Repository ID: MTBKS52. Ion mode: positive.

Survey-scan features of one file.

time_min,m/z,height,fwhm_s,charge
15.97,707.494,6.1e0,4,-
15.98,522.501,3.7e1,6,1
15.98,565.554,2.7e1,15,-
15.98,694.701,1.7e1,6,-
15.98,598.530,1.4e1,2,-
15.99,644.605,3.6e1,9,-
15.99,609.620,3.1e1,10,-
15.99,619.616,2.5e1,4,-
15.99,684.663,1.6e1,4,-
15.99,659.643,1.5e1,6,-
15.99,170.985,1.0e1,3,-
16.00,719.721,1.5e1,6,-
16.01,556.582,2.2e1,4,-
16.01,537.527,2.0e1,5,-
16.01,500.522,1.5e1,17,-
16.01,653.703,1.3e1,4,-
16.02,510.505,3.6e1,7,-
16.02,560.520,3.4e1,17,-
16.02,664.677,3.1e1,3,-
16.02,482.475,2.2e1,7,-
16.02,182.196,1.9e1,11,-
16.02,528.561,1.8e1,4,-
16.02,481.463,1.2e1,4,-
16.02,630.608,4.2e1,5,-
16.02,593.591,3.8e1,13,-
16.02,616.577,3.5e1,7,-
16.02,563.548,2.8e1,5,-
16.02,696.658,1.7e1,3,-
16.02,575.539,1.6e1,6,-
16.02,110.523,1.4e1,3,-
16.02,716.217,1.4e1,4,-
16.02,137.968,1.1e1,5,-
16.03,651.667,2.1e1,7,-
16.03,675.672,1.6e1,3,-
16.03,313.917,9.1e0,3,-
16.04,579.580,3.4e1,7,-
16.04,546.511,3.4e1,6,-
16.04,496.496,2.8e1,3,-
16.04,497.495,1.7e1,5,-
16.04,645.632,1.6e1,3,-
16.04,105.961,1.1e1,4,-
16.04,619.445,1.0e1,5,-
16.05,662.674,3.7e1,7,-
16.05,577.551,3.4e1,6,-
16.05,619.596,2.8e1,6,-
16.05,586.546,2.5e1,4,-
16.05,535.507,2.4e1,5,-
16.05,714.694,1.8e1,6,-
16.05,100.094,7.7e0,3,-
16.06,607.599,3.8e1,8,-
16.06,612.643,2.0e1,8,-
16.06,183.967,1.5e1,4,-
16.06,710.657,1.4e1,5,-
16.06,229.146,8.9e0,3,-
16.07,548.532,4.3e1,6,-
16.07,690.695,2.3e1,6,-
16.07,702.699,2.2e1,4,-
16.07,589.549,2.1e1,7,-
16.07,734.751,1.3e1,7,-
16.07,241.890,3.0e1,10,-
16.07,498.509,2.4e1,8,-
16.07,715.216,2.1e1,7,-
16.07,101.510,1.8e1,6,-
16.08,646.631,4.4e1,10,-
16.08,510.510,4.3e1,9,-
16.08,581.592,4.1e1,11,-
16.08,638.657,3.2e1,2,-
16.08,628.590,2.6e1,4,-
16.08,642.602,2.6e1,2,-
16.08,617.571,2.2e1,4,-
16.08,563.539,2.0e1,3,-
16.08,718.719,1.4e1,4,-
16.08,157.086,1.3e1,4,-
16.09,140.964,1.9e1,11,-
16.09,927.231,1.7e1,4,-
16.09,689.688,1.5e1,8,-
16.10,591.564,3.1e1,14,-
16.10,560.532,3.1e1,3,-
16.10,186.988,3.1e1,5,-
16.10,443.344,1.0e1,6,-
16.10,259.158,9.1e0,8,-
16.10,715.639,6.1e0,4,-
16.11,686.670,2.8e1,5,-
16.11,513.519,1.3e1,6,-
16.11,110.523,1.1e1,7,-
16.11,724.646,9.8e0,3,-
16.12,522.510,3.3e1,3,-
16.12,508.487,3.0e1,7,-
16.12,519.458,1.4e1,4,-
16.13,632.624,4.5e1,5,-
16.13,621.616,3.2e1,9,-
16.13,514.534,1.6e1,4,-
16.13,526.428,1.4e1,6,-
16.13,105.957,1.1e1,3,-
16.13,159.971,9.1e0,5,-
16.13,740.721,1.0e1,4,-
16.13,124.088,9.1e0,4,-
16.14,674.662,3.4e1,15,-
16.14,534.509,3.2e1,14,-
16.14,623.642,3.1e1,9,-
16.14,609.617,2.9e1,5,-
16.14,715.203,2.3e1,3,-
16.14,583.610,2.2e1,3,-
16.14,712.690,1.3e1,9,-
16.14,663.468,1.3e1,3,-
16.14,115.968,9.7e0,2,-
16.15,607.602,3.0e1,6,-
16.15,651.672,2.8e1,7,-
16.15,113.021,2.4e1,7,-
16.15,243.896,2.4e1,3,-
16.15,170.991,1.1e1,6,-
16.16,663.675,1.9e1,6,-
16.17,241.896,3.8e1,8,-
16.17,496.492,3.0e1,10,-
16.17,182.195,2.6e1,5,-
16.17,112.520,2.1e1,10,-
16.17,284.921,1.8e1,2,-
16.18,596.618,4.2e1,9,-
16.18,186.990,2.4e1,5,-
16.18,524.523,4.2e1,29,-
16.18,512.528,2.9e1,6,-
16.18,542.562,2.5e1,5,-
16.18,546.506,2.3e1,3,-
16.19,624.649,3.6e1,9,-
16.19,588.552,3.5e1,8,-
16.19,574.535,3.4e1,5,-
16.19,273.173,2.6e1,11,-
16.19,563.552,2.3e1,6,-
16.19,484.498,1.8e1,8,-
16.19,601.528,1.5e1,4,-
16.20,141.004,2.9e1,7,-
16.20,690.684,2.2e1,4,-
16.20,640.603,1.7e1,7,-
16.20,685.642,1.3e1,4,-
16.20,137.971,1.0e1,3,-
16.21,616.581,3.7e1,4,-
16.21,648.654,3.2e1,4,-
16.21,111.523,3.1e1,14,-
16.21,553.565,3.0e1,8,-
16.21,637.663,2.2e1,4,-
16.21,686.677,1.9e1,4,-
16.21,136.029,1.4e1,5,-
16.22,113.970,3.3e1,18,-
16.22,560.527,2.8e1,18,1
16.22,633.619,2.7e1,6,-
16.22,631.599,2.6e1,3,-
16.22,140.969,1.3e1,5,-
16.22,687.645,8.1e0,5,-
16.23,526.535,3.5e1,6,-
16.23,567.578,3.3e1,10,-
16.23,539.537,2.9e1,5,-
16.23,678.698,2.3e1,6,-
16.23,586.521,1.9e1,3,-
16.23,703.699,1.3e1,6,-
16.24,498.505,3.0e1,6,-
16.24,700.686,1.7e1,5,-
16.24,339.347,1.6e1,6,-
16.24,506.458,1.5e1,5,-
16.24,138.982,1.2e1,5,-
16.24,240.893,5.1e0,4,-
16.24,616.572,3.1e1,6,-
16.24,583.609,2.9e1,4,-
16.24,569.576,2.9e1,4,-
16.24,626.580,2.8e1,4,-
16.24,339.351,1.4e1,5,-
16.24,163.995,1.1e1,5,-
16.25,650.670,3.5e1,7,-
16.25,581.586,3.3e1,7,-
16.25,565.568,3.2e1,7,-
16.25,595.599,2.8e1,7,-
16.25,617.592,2.3e1,3,-
16.25,642.609,2.0e1,4,-
16.25,482.482,2.0e1,4,-
16.25,113.018,1.9e1,18,-
16.25,570.593,1.8e1,6,-
16.25,523.508,1.8e1,4,-
16.25,165.994,1.1e1,2,-
16.26,610.619,4.4e1,4,-
16.26,603.570,2.9e1,3,-
16.26,614.578,2.9e1,4,-
16.26,670.638,2.4e1,4,-
16.26,541.553,2.2e1,13,-
16.26,215.133,1.4e1,5,-
16.26,696.632,1.0e1,5,-
16.27,644.619,3.3e1,5,-
16.27,170.096,1.6e1,5,-
16.27,499.510,1.3e1,5,-
16.28,596.604,4.1e1,8,-
16.28,602.586,3.5e1,4,-
16.28,684.631,2.3e1,5,-
16.28,555.580,2.1e1,5,-
16.28,661.648,1.9e1,8,-
16.29,662.657,3.5e1,4,-
16.29,544.493,1.3e1,4,-
16.29,716.219,1.1e1,4,-
16.29,470.474,1.1e1,3,-
16.29,101.013,8.0e0,5,-
16.29,791.226,6.1e0,4,-
16.29,562.530,4.1e1,6,-
16.29,593.587,3.9e1,8,-
